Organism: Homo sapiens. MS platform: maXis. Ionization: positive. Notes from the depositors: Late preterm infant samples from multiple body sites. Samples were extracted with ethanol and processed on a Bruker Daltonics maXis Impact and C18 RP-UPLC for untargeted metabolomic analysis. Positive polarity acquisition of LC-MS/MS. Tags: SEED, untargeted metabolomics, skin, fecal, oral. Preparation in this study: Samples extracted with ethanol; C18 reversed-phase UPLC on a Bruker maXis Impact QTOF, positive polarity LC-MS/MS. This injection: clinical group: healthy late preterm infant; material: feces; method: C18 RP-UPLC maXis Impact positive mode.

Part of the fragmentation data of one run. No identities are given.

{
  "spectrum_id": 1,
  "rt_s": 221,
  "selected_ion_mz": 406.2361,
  "ions": [[89.0639, 14], [133.0916, 14], [177.1200, 7], [207.0621, 9], [218.1095, 6], [277.1079, 8], [403.2299, 16], [403.7291, 34], [404.2261, 9], [406.2356, 100]]
}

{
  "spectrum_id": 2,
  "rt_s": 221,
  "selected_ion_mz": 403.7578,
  "ions": [[89.0642, 100], [133.0925, 61], [163.0843, 27], [177.1203, 38], [196.0960, 29], [207.0662, 32], [251.0897, 29], [277.1068, 37], [285.0752, 29], [381.2092, 30]]
}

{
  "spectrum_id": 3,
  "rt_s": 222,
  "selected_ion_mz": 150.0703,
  "ions": [[77.0433, 21], [95.0541, 29], [105.0400, 100], [106.0438, 7]]
}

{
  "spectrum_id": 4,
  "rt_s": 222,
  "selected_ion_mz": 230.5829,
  "ions": [[95.0539, 12], [105.0390, 100], [106.0421, 10], [149.0671, 49], [150.0704, 8], [160.9992, 15], [179.0103, 35], [197.0215, 64], [215.0331, 95], [216.0369, 8]]
}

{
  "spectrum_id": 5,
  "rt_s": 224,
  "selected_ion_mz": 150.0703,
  "ions": [[77.0432, 20], [95.0540, 33], [105.0403, 100], [106.0437, 8]]
}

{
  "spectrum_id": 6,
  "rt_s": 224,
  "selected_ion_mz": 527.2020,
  "ions": [[153.0620, 9], [181.0582, 100], [182.0618, 10], [185.0897, 22], [199.0698, 5], [325.1074, 6]]
}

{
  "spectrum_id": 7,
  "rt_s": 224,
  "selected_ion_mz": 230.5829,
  "ions": [[77.0423, 8], [95.0539, 12], [105.0390, 100], [106.0429, 10], [149.0668, 39], [160.9991, 12], [163.0363, 8], [179.0100, 26], [197.0218, 56], [215.0330, 86]]
}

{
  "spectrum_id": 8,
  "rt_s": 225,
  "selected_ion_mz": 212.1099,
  "ions": [[77.0433, 6], [95.0541, 10], [105.0390, 100], [106.0425, 9], [149.0669, 50], [150.0700, 5]]
}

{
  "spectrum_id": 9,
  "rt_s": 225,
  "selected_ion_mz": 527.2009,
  "ions": [[153.0617, 10], [181.0577, 100], [182.0614, 11], [185.0895, 23], [199.0693, 4], [325.1071, 6]]
}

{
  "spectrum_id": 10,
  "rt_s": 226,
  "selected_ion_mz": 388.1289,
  "ions": [[105.0382, 46], [149.0671, 30], [179.0091, 23], [181.0578, 100], [197.0210, 34], [199.0990, 32], [215.0326, 48], [245.1066, 53], [267.0674, 29], [285.0758, 47]]
}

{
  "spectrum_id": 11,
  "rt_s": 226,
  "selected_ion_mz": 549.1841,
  "ions": [[233.0890, 15], [337.1203, 100], [338.1238, 17], [549.1838, 13]]
}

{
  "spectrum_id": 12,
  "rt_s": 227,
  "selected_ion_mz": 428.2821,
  "ions": [[73.0330, 49], [80.0589, 23], [87.0485, 14], [89.0645, 100], [102.0725, 30], [124.0861, 21], [133.0928, 69], [146.1011, 15], [149.0686, 9], [177.1204, 24]]
}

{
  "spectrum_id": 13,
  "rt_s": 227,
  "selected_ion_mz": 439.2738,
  "ions": [[80.0587, 5], [89.0643, 62], [102.0722, 12], [133.0926, 65], [144.0841, 8], [177.1197, 22], [233.0888, 100], [234.0910, 6], [287.1641, 5], [437.2670, 18]]
}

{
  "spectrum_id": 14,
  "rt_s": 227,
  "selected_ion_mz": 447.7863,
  "ions": [[89.0637, 100], [133.0920, 95], [144.0828, 39], [177.1202, 40], [196.0966, 24], [218.1104, 27], [233.0861, 25], [251.0937, 36], [383.1656, 22], [425.2470, 26]]
}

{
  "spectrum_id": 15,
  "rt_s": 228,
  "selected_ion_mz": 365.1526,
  "ions": [[105.0382, 21], [120.0161, 19], [121.0022, 13], [122.0321, 35], [127.1173, 13], [151.9899, 31], [241.0450, 26], [246.1276, 100], [349.2130, 23], [365.1527, 80]]
}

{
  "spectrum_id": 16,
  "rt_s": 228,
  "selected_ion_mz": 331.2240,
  "ions": [[105.0382, 22], [149.0664, 91], [150.0700, 12], [255.1255, 13], [329.2080, 7], [331.2240, 100]]
}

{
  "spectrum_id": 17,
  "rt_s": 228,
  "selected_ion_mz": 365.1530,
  "ions": [[105.0378, 15], [120.0169, 20], [122.0332, 26], [151.9923, 23], [246.1274, 49], [251.1367, 54], [318.2206, 19], [349.2119, 31], [363.1919, 14], [365.1551, 100]]
}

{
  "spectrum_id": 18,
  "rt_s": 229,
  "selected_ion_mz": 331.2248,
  "ions": [[105.0383, 21], [109.1066, 5], [149.0663, 100], [150.0710, 8], [255.1245, 4], [329.2095, 6], [331.2232, 46]]
}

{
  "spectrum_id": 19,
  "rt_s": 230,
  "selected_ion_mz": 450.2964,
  "ions": [[73.0336, 26], [80.0591, 14], [87.0481, 13], [89.0644, 100], [102.0721, 29], [124.0875, 20], [133.0920, 81], [137.1018, 10], [177.1207, 19], [233.0906, 12]]
}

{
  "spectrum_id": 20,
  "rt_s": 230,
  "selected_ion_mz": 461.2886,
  "ions": [[89.0645, 98], [90.0675, 9], [102.0728, 24], [124.0877, 16], [133.0921, 100], [134.0967, 11], [144.0829, 20], [166.1000, 10], [177.1212, 45], [233.0893, 15]]
}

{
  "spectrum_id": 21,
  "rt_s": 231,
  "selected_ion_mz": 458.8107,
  "ions": [[80.0605, 12], [89.0642, 89], [102.0734, 11], [124.0875, 9], [133.0919, 100], [144.0832, 16], [177.1196, 37], [221.1477, 9], [233.0890, 33], [247.0685, 9]]
}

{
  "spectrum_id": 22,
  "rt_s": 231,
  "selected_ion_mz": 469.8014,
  "ions": [[89.0646, 77], [131.0906, 42], [133.0919, 100], [144.0842, 42], [156.0876, 66], [166.0971, 27], [177.1208, 37], [251.0927, 26], [467.2792, 86], [468.2509, 30]]
}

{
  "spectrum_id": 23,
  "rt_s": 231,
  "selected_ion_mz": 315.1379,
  "ions": [[105.0382, 38], [149.0664, 100], [150.0703, 9], [156.0829, 12]]
}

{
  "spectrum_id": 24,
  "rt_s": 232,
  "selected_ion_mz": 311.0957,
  "ions": [[92.0543, 20], [108.0497, 35], [154.0686, 10], [155.0759, 8], [156.0189, 41], [156.0842, 100], [173.0662, 7], [218.0333, 7], [245.1148, 11], [311.0956, 18]]
}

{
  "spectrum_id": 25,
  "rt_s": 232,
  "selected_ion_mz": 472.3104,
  "ions": [[73.0337, 17], [80.0583, 13], [89.0642, 86], [102.0724, 20], [124.0866, 23], [133.0926, 100], [134.0969, 11], [177.1214, 30], [233.0893, 13], [470.2789, 10]]
}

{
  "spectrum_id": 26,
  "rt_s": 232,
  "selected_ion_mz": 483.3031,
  "ions": [[87.0483, 10], [89.0646, 100], [102.0732, 23], [124.0877, 17], [133.0926, 100], [144.0839, 14], [166.0973, 9], [177.1203, 50], [221.1504, 9], [481.2719, 11]]
}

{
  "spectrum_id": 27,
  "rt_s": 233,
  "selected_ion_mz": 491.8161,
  "ions": [[89.0642, 92], [120.0863, 17], [133.0926, 100], [144.0843, 33], [166.0982, 18], [177.1201, 63], [221.1480, 14], [240.1255, 14], [251.0945, 14], [469.2635, 14]]
}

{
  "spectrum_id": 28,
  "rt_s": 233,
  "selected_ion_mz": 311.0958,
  "ions": [[92.0543, 22], [108.0495, 37], [154.0685, 11], [155.0758, 7], [156.0189, 39], [156.0842, 100], [173.0666, 8], [218.0336, 7], [245.1149, 11], [311.0959, 16]]
}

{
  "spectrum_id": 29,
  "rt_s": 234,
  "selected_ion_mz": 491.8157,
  "ions": [[73.0337, 15], [89.0642, 68], [102.0740, 26], [120.0883, 15], [133.0912, 100], [166.0971, 13], [177.1211, 37], [241.1451, 26], [475.1951, 36], [489.2741, 14]]
}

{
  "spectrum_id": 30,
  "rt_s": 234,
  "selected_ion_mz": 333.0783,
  "ions": [[105.0389, 27], [109.1066, 4], [149.0668, 100], [150.0703, 12], [241.1074, 7], [255.1248, 17], [283.1231, 4]]
}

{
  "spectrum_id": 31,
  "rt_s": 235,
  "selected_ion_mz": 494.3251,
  "ions": [[73.0326, 14], [80.0594, 18], [87.0488, 21], [89.0647, 92], [102.0721, 26], [124.0865, 31], [133.0918, 100], [177.1189, 21], [241.1435, 22], [475.1924, 30]]
}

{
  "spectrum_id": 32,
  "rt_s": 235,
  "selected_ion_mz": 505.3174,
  "ions": [[87.0484, 11], [89.0645, 73], [102.0720, 17], [124.0862, 12], [133.0925, 100], [144.0845, 15], [146.0998, 9], [177.1206, 42], [181.0574, 9], [221.1481, 12]]
}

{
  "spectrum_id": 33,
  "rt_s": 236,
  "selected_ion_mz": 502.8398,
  "ions": [[80.0594, 9], [89.0645, 80], [102.0721, 14], [124.0864, 10], [133.0921, 100], [144.0845, 19], [177.1212, 41], [221.1492, 9], [361.2658, 10], [501.2847, 19]]
}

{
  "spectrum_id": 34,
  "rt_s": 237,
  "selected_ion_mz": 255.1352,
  "ions": [[95.0560, 4], [105.0381, 63], [106.0402, 7], [121.0344, 20], [123.0868, 7], [149.0661, 100], [150.0684, 8], [155.1142, 6]]
}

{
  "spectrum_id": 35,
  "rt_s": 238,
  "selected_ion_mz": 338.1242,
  "ions": [[105.0379, 23], [107.0902, 19], [123.0863, 29], [149.0629, 18], [187.0810, 25], [197.0219, 26], [198.1033, 17], [215.0334, 52], [215.1392, 23], [338.1246, 100]]
}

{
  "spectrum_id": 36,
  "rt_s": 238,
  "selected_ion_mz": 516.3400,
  "ions": [[73.0327, 18], [80.0591, 21], [89.0643, 100], [102.0737, 31], [124.0874, 22], [133.0919, 76], [155.1084, 10], [177.1190, 21], [305.1502, 41], [306.1539, 10]]
}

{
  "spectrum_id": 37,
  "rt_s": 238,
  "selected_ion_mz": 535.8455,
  "ions": [[89.0646, 86], [102.0739, 11], [133.0919, 100], [144.0842, 39], [166.0984, 20], [177.1203, 53], [221.1501, 18], [277.1132, 14], [337.1202, 18], [533.3240, 12]]
}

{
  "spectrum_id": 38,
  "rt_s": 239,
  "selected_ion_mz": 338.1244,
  "ions": [[95.0518, 26], [105.0405, 25], [111.0847, 20], [149.0679, 32], [156.0882, 19], [165.0984, 24], [215.1398, 20], [275.0688, 26], [336.2023, 34], [338.1264, 100]]
}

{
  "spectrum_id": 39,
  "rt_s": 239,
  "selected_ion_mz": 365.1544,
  "ions": [[110.0777, 20], [251.0885, 19], [277.1099, 27], [317.1051, 26], [318.2247, 13], [349.2153, 21], [363.1595, 24], [363.1930, 52], [363.2320, 34], [365.1512, 100]]
}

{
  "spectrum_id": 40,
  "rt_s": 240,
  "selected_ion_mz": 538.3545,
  "ions": [[73.0327, 17], [80.0594, 15], [89.0643, 88], [102.0726, 22], [124.0872, 29], [133.0926, 100], [177.1204, 35], [184.0850, 13], [337.1217, 19], [535.3149, 18]]
}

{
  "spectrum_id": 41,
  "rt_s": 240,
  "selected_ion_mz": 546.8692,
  "ions": [[89.0645, 32], [133.0923, 50], [175.1060, 7], [177.1208, 26], [220.1053, 11], [233.0897, 14], [289.1816, 14], [337.1216, 100], [338.1247, 22], [545.3106, 9]]
}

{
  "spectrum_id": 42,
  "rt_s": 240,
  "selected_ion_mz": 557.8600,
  "ions": [[89.0646, 75], [133.0925, 100], [134.0956, 9], [144.0842, 40], [166.0985, 34], [177.1206, 70], [188.1131, 13], [221.1492, 26], [277.1084, 20], [555.2202, 10]]
}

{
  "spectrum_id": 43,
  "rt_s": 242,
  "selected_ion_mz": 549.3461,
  "ions": [[89.0649, 6], [133.0932, 7], [233.0898, 14], [337.1217, 100], [338.1252, 19]]
}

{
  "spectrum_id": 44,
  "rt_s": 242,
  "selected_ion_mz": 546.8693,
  "ions": [[89.0648, 6], [133.0927, 6], [233.0885, 11], [337.1212, 100], [338.1266, 20]]
}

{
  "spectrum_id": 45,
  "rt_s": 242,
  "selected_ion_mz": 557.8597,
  "ions": [[73.0332, 24], [80.0590, 18], [87.0492, 19], [89.0645, 98], [102.0736, 36], [124.0881, 30], [131.0758, 9], [133.0923, 100], [146.0999, 8], [177.1195, 39]]
}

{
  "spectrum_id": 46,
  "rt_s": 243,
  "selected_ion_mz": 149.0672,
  "ions": [[77.0440, 40], [95.0542, 39], [105.0413, 100], [106.0447, 5], [149.0663, 20]]
}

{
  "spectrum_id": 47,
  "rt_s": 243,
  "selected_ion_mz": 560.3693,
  "ions": [[73.0332, 21], [80.0593, 15], [87.0485, 12], [89.0643, 100], [102.0727, 33], [124.0862, 34], [133.0929, 97], [146.1030, 22], [155.1057, 16], [177.1211, 40]]
}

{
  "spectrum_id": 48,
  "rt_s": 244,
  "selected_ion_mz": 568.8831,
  "ions": [[156.0887, 100], [157.0918, 11], [183.1009, 14], [239.1301, 7], [342.1986, 16], [384.2112, 46], [385.2141, 11]]
}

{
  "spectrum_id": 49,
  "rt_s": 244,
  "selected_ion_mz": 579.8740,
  "ions": [[89.0650, 74], [102.0741, 25], [124.0874, 15], [126.0288, 30], [133.0921, 100], [155.1055, 15], [159.1235, 18], [177.1212, 37], [337.2689, 39], [462.2888, 31]]
}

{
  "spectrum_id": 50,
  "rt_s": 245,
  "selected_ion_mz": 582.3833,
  "ions": [[80.0590, 14], [87.0502, 10], [89.0646, 55], [102.0727, 20], [124.0871, 29], [133.0931, 100], [146.1014, 10], [155.1080, 11], [177.1199, 34], [579.3729, 8]]
}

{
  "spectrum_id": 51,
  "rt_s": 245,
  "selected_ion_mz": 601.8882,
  "ions": [[89.0647, 66], [133.0923, 100], [144.0846, 40], [166.0980, 23], [177.1216, 59], [183.1018, 15], [221.1482, 16], [255.1262, 15], [301.1335, 18], [342.1985, 25]]
}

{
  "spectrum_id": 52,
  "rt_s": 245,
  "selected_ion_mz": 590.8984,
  "ions": [[89.0650, 73], [107.0531, 14], [124.0872, 15], [133.0922, 100], [144.0854, 19], [170.0692, 28], [177.1212, 53], [183.1009, 16], [337.1251, 14], [589.3452, 21]]
}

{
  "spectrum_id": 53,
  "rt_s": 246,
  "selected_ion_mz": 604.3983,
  "ions": [[80.0586, 10], [87.0489, 15], [89.0645, 60], [102.0719, 14], [124.0866, 23], [133.0925, 100], [144.0858, 11], [146.0989, 9], [155.1061, 9], [177.1211, 41]]
}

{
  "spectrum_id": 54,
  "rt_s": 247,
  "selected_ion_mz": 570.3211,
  "ions": [[156.0892, 100], [157.0947, 15], [183.1003, 14], [263.1192, 9], [281.1291, 16], [342.1986, 10], [365.1558, 10], [384.2130, 35], [567.3457, 20], [570.3163, 12]]
}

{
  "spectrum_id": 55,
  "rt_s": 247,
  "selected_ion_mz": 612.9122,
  "ions": [[89.0651, 78], [102.0730, 15], [124.0879, 18], [133.0928, 100], [144.0837, 13], [155.1075, 14], [177.1208, 56], [283.1864, 10], [337.1221, 16], [611.3631, 31]]
}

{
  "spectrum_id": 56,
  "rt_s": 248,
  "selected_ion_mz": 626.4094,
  "ions": [[89.0647, 87], [102.0730, 22], [124.0884, 20], [133.0930, 100], [144.0841, 15], [146.1012, 13], [177.1216, 41], [623.0651, 100], [623.3737, 20], [624.0693, 30]]
}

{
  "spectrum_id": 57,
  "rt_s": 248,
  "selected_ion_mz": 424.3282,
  "ions": [[89.0647, 21], [133.0930, 25], [180.9989, 27], [209.1444, 25], [294.2336, 20], [317.2440, 37], [335.2560, 100], [352.2819, 55], [353.2677, 27], [370.2932, 23]]
}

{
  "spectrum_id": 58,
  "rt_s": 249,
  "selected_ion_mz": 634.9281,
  "ions": [[87.0498, 9], [89.0648, 54], [102.0726, 9], [124.0879, 13], [133.0929, 100], [144.0846, 23], [155.1075, 15], [177.1210, 37], [221.1508, 10], [633.3763, 20]]
}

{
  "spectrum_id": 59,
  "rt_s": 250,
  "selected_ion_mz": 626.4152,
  "ions": [[80.0611, 4], [87.0510, 4], [89.0643, 8], [133.0928, 16], [177.1219, 10], [337.1242, 6], [541.0420, 8], [623.0681, 100], [623.3737, 7], [624.0708, 22]]
}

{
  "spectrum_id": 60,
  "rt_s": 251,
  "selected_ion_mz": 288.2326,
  "ions": [[85.0336, 100], [144.1095, 11], [229.1558, 9], [288.2326, 14]]
}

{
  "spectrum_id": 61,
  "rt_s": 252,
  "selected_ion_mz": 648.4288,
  "ions": [[149.0677, 7], [156.0856, 5], [309.1042, 5], [337.1235, 100], [338.1266, 11], [394.1979, 12]]
}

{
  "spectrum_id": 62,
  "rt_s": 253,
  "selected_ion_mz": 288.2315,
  "ions": [[85.0334, 100], [86.0369, 4], [144.1087, 11], [229.1532, 6], [288.2318, 13]]
}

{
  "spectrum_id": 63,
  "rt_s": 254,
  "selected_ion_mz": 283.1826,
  "ions": [[95.0544, 8], [105.0356, 7], [105.0755, 10], [107.0547, 100], [131.0904, 8], [133.0729, 11], [147.1257, 8], [149.0672, 6], [149.1056, 7], [234.0921, 7]]
}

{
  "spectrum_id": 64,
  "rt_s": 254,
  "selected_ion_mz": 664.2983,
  "ions": [[145.0940, 23], [183.1004, 41], [184.0848, 95], [295.1110, 51], [331.1277, 18], [337.1232, 25], [342.1978, 100], [343.2011, 18], [478.1893, 26], [664.3001, 32]]
}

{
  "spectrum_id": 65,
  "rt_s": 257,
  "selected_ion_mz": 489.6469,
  "ions": [[73.0308, 26], [80.0596, 20], [87.0483, 15], [89.0644, 100], [102.0725, 26], [124.0864, 35], [133.0913, 100], [134.0931, 10], [177.1202, 35], [227.1354, 14]]
}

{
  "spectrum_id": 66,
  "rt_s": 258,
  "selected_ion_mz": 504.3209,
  "ions": [[73.0322, 16], [80.0593, 20], [89.0631, 78], [102.0734, 21], [124.0856, 20], [133.0907, 100], [144.0824, 24], [166.0955, 19], [177.1192, 52], [221.1435, 21]]
}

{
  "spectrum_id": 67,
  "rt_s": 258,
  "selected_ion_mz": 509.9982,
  "ions": [[73.0324, 18], [89.0633, 87], [102.0712, 30], [124.0853, 47], [133.0904, 100], [134.0935, 15], [165.0974, 33], [166.0981, 21], [177.1188, 40], [507.2802, 24]]
}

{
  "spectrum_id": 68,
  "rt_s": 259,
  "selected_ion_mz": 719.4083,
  "ions": [[126.0602, 33], [138.0610, 11], [168.0721, 5], [186.0851, 7], [204.0950, 100], [205.0976, 8]]
}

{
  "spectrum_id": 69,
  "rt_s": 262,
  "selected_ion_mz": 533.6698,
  "ions": [[73.0324, 59], [80.0576, 22], [87.0480, 20], [89.0628, 99], [102.0720, 44], [124.0845, 33], [133.0891, 100], [146.0999, 13], [177.1165, 41], [531.2872, 15]]
}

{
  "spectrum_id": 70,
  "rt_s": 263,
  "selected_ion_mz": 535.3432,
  "ions": [[73.0321, 19], [80.0591, 17], [87.0471, 17], [89.0634, 72], [102.0714, 26], [124.0860, 21], [133.0901, 100], [177.1164, 26], [533.2933, 23], [535.3416, 31]]
}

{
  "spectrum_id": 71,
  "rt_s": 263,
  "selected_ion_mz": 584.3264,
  "ions": [[89.0637, 14], [133.0907, 25], [156.0853, 100], [157.0879, 15], [177.1179, 14], [183.0956, 18], [342.1932, 19], [398.2188, 48], [581.3830, 23], [584.3280, 14]]
}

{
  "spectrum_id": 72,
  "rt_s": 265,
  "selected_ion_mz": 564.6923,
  "ions": [[73.0318, 14], [80.0572, 22], [87.0460, 16], [89.0623, 74], [102.0712, 24], [124.0844, 33], [133.0899, 100], [155.1043, 15], [177.1184, 35], [337.1147, 15]]
}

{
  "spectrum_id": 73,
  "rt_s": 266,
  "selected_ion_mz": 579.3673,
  "ions": [[80.0566, 20], [89.0630, 69], [102.0708, 29], [124.0848, 22], [133.0896, 100], [177.1169, 34], [261.1163, 21], [262.1218, 22], [337.1122, 56], [338.1153, 94]]
}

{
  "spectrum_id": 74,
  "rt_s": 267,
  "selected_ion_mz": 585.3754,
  "ions": [[87.0472, 22], [89.0623, 65], [102.0688, 32], [124.0845, 35], [133.0889, 100], [166.0942, 16], [177.1156, 60], [261.1161, 20], [349.2058, 15], [351.1469, 22]]
}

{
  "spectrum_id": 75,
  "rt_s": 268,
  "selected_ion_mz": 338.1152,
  "ions": [[85.0337, 39], [99.0467, 31], [133.1061, 34], [135.0831, 34], [149.0631, 48], [149.1000, 29], [157.0994, 33], [171.1176, 29], [336.1979, 76], [338.1170, 100]]
}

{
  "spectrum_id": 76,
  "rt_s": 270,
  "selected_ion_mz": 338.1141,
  "ions": [[85.0310, 29], [105.0357, 86], [119.0879, 34], [133.0638, 28], [135.0841, 32], [143.0876, 26], [149.0629, 51], [167.0756, 33], [336.1955, 45], [338.1136, 100]]
}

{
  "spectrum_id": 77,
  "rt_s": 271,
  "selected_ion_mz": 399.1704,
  "ions": [[89.0620, 6], [99.0465, 6], [105.0355, 14], [125.0976, 6], [133.1035, 8], [145.0564, 5], [149.0618, 100], [150.0641, 19], [209.1262, 9], [237.1216, 5]]
}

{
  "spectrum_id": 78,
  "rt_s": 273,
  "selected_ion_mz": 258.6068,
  "ions": [[77.0395, 4], [95.0510, 4], [105.0351, 100], [106.0373, 10], [160.9925, 4], [163.0773, 39], [179.0054, 11], [197.0152, 22], [215.0252, 31]]
}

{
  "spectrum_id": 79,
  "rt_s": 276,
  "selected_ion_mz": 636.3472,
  "ions": [[136.0773, 25], [144.0824, 24], [156.0828, 24], [183.0940, 57], [184.0962, 11], [316.1710, 12], [330.1850, 9], [342.1853, 100], [343.1878, 25], [636.3515, 10]]
}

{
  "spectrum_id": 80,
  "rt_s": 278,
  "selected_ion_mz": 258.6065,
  "ions": [[105.0348, 100], [106.0379, 9], [160.9935, 12], [163.0772, 42], [164.0804, 5], [179.0038, 30], [191.0613, 5], [197.0143, 52], [215.0246, 90], [216.0283, 7]]
}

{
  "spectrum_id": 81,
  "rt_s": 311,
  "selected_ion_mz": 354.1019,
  "ions": [[109.1013, 33], [123.0810, 35], [133.1013, 30], [149.0608, 43], [215.0182, 32], [247.1297, 58], [301.1411, 30], [334.2065, 30], [352.2150, 36], [354.1058, 100]]
}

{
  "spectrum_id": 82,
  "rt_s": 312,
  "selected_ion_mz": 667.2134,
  "ions": [[204.0855, 6], [337.1028, 55], [338.1089, 12], [351.2120, 4], [353.0988, 100], [353.2275, 5], [354.1025, 18]]
}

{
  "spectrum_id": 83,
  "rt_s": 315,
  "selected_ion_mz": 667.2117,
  "ions": [[227.1417, 6], [335.1823, 9], [337.1030, 100], [338.1066, 21], [353.0980, 96], [354.1004, 17], [549.2314, 6], [609.2502, 17], [610.2521, 4]]
}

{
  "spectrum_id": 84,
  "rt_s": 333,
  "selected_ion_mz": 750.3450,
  "ions": [[195.1138, 26], [253.1555, 100], [254.1593, 18], [313.1751, 77], [373.1954, 28], [409.1573, 42], [515.2156, 20], [575.2390, 29], [635.2586, 45], [695.2798, 94]]
}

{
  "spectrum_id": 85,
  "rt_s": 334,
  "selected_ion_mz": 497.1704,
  "ions": [[125.0943, 3], [129.0516, 2], [233.0744, 10], [261.1077, 5], [277.0677, 3], [381.0871, 10], [382.0929, 4], [495.1831, 3], [495.2495, 7], [497.1720, 100]]
}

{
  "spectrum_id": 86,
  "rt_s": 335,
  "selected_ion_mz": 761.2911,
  "ions": [[241.1287, 6], [299.1349, 29], [300.1386, 6], [457.1549, 6], [475.1649, 100], [476.1680, 25], [477.1736, 4]]
}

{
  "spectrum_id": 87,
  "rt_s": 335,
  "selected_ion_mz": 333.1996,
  "ions": [[105.0322, 24], [149.0574, 100], [150.0605, 10]]
}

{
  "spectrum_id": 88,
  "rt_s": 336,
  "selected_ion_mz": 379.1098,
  "ions": [[105.0326, 14], [149.0580, 27], [150.0617, 2], [193.1230, 2], [211.0848, 2], [215.1255, 21], [299.1340, 6], [377.2299, 5], [379.1094, 100]]
}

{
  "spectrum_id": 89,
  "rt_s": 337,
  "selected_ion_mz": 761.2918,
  "ions": [[299.1339, 75], [300.1386, 14], [379.1115, 6], [475.1645, 100], [476.1672, 26], [477.1684, 6], [758.3054, 6]]
}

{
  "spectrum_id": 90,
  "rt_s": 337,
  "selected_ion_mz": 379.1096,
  "ions": [[105.0323, 20], [109.0999, 5], [135.0807, 6], [149.0575, 23], [193.1207, 7], [215.1244, 21], [257.0810, 5], [299.1331, 6], [377.1920, 8], [379.1104, 100]]
}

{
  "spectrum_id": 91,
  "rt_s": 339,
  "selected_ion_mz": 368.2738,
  "ions": [[81.0694, 8], [85.0276, 100], [86.0312, 5], [95.0841, 6], [109.0989, 9], [133.0995, 5], [144.0997, 21], [147.1149, 5], [189.1596, 8], [368.2738, 59]]
}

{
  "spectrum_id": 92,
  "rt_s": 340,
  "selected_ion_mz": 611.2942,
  "ions": [[197.0749, 2], [211.0919, 5], [213.1078, 2], [227.1233, 4], [423.1922, 19], [424.1949, 5], [437.2076, 11], [438.2103, 2], [609.3201, 4], [611.2949, 100]]
}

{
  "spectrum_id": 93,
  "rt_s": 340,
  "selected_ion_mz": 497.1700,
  "ions": [[149.0573, 1], [157.0809, 2], [233.0743, 16], [234.0770, 2], [305.0956, 2], [375.1355, 1], [381.0880, 13], [382.0910, 2], [495.2839, 1], [497.1705, 100]]
}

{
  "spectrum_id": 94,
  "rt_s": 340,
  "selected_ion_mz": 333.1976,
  "ions": [[105.0321, 32], [149.0575, 100], [150.0605, 12], [247.1159, 5], [265.1274, 7], [333.1990, 7]]
}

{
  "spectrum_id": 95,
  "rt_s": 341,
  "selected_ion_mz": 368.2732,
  "ions": [[81.0697, 6], [85.0275, 100], [86.0317, 6], [95.0848, 6], [109.1006, 6], [133.0986, 7], [144.0990, 18], [163.1452, 6], [189.1603, 8], [368.2735, 51]]
}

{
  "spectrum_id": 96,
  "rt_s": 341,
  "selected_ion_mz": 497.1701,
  "ions": [[233.0742, 27], [234.0781, 4], [305.0953, 1], [381.0883, 29], [382.0922, 7], [383.0940, 1], [497.1702, 100]]
}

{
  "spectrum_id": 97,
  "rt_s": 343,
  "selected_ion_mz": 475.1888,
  "ions": [[105.0319, 31], [149.0207, 9], [149.0567, 100], [150.0595, 8], [163.0732, 37], [257.0951, 8], [355.1668, 11], [361.1223, 7], [415.1805, 12], [473.2426, 5]]
}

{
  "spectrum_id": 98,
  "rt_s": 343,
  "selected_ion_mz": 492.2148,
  "ions": [[105.0324, 19], [149.0225, 12], [149.0572, 100], [150.0605, 8], [163.0729, 42], [164.0764, 5], [193.0824, 7], [233.0737, 29], [277.0634, 22], [381.0886, 35]]
}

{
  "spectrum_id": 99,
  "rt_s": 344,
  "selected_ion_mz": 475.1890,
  "ions": [[105.0318, 47], [149.0211, 28], [149.0567, 69], [161.0320, 13], [163.0724, 100], [164.0746, 13], [257.0941, 18], [355.1626, 27], [361.1205, 14], [415.1799, 28]]
}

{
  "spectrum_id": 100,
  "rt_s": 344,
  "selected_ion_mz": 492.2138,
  "ions": [[105.0315, 56], [129.0491, 26], [149.0214, 66], [149.0569, 97], [163.0728, 100], [164.0758, 17], [233.0717, 34], [277.0631, 64], [375.1365, 34], [381.0884, 37]]
}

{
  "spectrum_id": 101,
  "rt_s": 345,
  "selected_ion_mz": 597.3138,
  "ions": [[171.0993, 3], [189.1104, 4], [211.0915, 7], [227.1231, 6], [387.2328, 3], [409.2119, 24], [410.2139, 4], [437.2072, 8], [595.3342, 14], [597.3151, 100]]
}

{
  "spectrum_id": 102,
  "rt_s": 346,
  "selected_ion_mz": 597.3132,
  "ions": [[189.1094, 5], [211.0899, 5], [227.1215, 5], [369.1858, 5], [409.2130, 22], [410.2144, 5], [437.2069, 11], [594.3203, 3], [595.3351, 28], [597.3138, 100]]
}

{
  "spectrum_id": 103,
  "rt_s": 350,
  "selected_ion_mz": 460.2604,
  "ions": [[107.0817, 11], [111.0416, 12], [119.0833, 100], [120.0863, 17], [125.0959, 17], [135.0777, 49], [136.0797, 9], [147.0614, 8], [227.1182, 9], [458.3051, 9]]
}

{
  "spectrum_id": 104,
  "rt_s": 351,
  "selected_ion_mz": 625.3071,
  "ions": [[211.0895, 9], [227.1222, 4], [437.2061, 26], [438.2098, 6], [477.9774, 4], [539.9941, 9], [558.0057, 4], [622.0167, 87], [623.0180, 20], [625.3065, 100]]
}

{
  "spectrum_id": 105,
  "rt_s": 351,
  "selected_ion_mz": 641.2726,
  "ions": [[227.1229, 53], [245.0669, 14], [263.0759, 21], [335.2126, 19], [337.0975, 12], [415.1540, 14], [453.1700, 85], [454.1734, 18], [471.1808, 38], [641.2715, 100]]
}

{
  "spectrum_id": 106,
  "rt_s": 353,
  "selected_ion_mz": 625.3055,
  "ions": [[437.2051, 7], [477.9788, 5], [539.9918, 11], [622.0157, 100], [623.0190, 28], [625.3071, 25]]
}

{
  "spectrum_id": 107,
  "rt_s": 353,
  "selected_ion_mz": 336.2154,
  "ions": [[91.0519, 19], [105.0306, 39], [107.0840, 21], [149.0577, 42], [149.0916, 19], [163.0746, 51], [197.0106, 26], [215.0195, 29], [294.2378, 76], [336.2188, 100]]
}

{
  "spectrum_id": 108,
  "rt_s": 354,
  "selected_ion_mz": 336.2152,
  "ions": [[89.0213, 88], [105.0329, 56], [149.0558, 74], [149.0944, 40], [163.0697, 39], [197.0100, 42], [215.0168, 44], [263.0726, 36], [294.2368, 58], [336.2146, 100]]
}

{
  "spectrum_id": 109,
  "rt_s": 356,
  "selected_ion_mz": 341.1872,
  "ions": [[93.0658, 6], [95.0828, 7], [105.0312, 78], [149.0576, 9], [161.0577, 12], [163.0463, 5], [163.0720, 100], [172.9393, 7], [285.1230, 7], [341.1866, 46]]
}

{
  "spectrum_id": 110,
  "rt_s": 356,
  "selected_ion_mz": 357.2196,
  "ions": [[83.0856, 13], [105.0313, 64], [111.0794, 6], [121.0263, 89], [122.0306, 8], [125.0933, 7], [133.0625, 7], [149.0566, 13], [163.0712, 100], [179.0669, 65]]
}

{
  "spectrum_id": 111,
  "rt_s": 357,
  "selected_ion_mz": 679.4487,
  "ions": [[335.2124, 2], [337.0965, 8], [338.1052, 2], [363.1153, 4], [365.1298, 22], [365.2264, 2], [366.1338, 5], [367.2041, 7], [677.4335, 2], [679.4489, 100]]
}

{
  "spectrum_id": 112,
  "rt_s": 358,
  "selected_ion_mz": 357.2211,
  "ions": [[105.0313, 87], [106.0334, 8], [121.0262, 100], [133.0631, 11], [149.0576, 23], [163.0727, 63], [164.0742, 5], [179.0667, 71], [180.0724, 7], [235.0852, 6]]
}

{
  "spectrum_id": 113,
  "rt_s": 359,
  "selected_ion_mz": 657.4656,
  "ions": [[117.0885, 14], [227.1233, 20], [337.0985, 59], [338.1019, 100], [339.1040, 89], [340.1060, 52], [341.1109, 10], [469.0386, 21], [619.2123, 33], [620.2136, 9]]
}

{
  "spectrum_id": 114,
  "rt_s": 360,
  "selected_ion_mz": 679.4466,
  "ions": [[149.0571, 10], [337.0973, 66], [338.1011, 12], [363.1118, 7], [365.1281, 99], [365.1865, 9], [365.2207, 10], [366.1320, 20], [367.2005, 9], [679.4465, 100]]
}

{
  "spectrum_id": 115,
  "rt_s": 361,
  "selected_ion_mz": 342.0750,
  "ions": [[105.0313, 100], [106.0343, 10], [149.0559, 56], [150.9809, 19], [163.0711, 15], [168.9909, 10], [195.0060, 12], [212.9796, 20], [238.9948, 23], [283.0196, 17]]
}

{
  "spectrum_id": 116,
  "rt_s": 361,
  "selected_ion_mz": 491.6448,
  "ions": [[105.0313, 37], [149.0562, 57], [215.0176, 10], [285.0583, 9], [334.0891, 100], [335.0923, 12], [371.0720, 12], [389.0820, 9], [475.0965, 27], [476.0994, 7]]
}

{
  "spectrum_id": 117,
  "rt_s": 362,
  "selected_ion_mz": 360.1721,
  "ions": [[105.0311, 32], [121.0263, 4], [149.0560, 100], [150.0593, 11], [201.1444, 6]]
}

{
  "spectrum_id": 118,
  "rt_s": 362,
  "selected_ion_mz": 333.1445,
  "ions": [[105.0312, 29], [149.0561, 100], [150.0594, 11]]
}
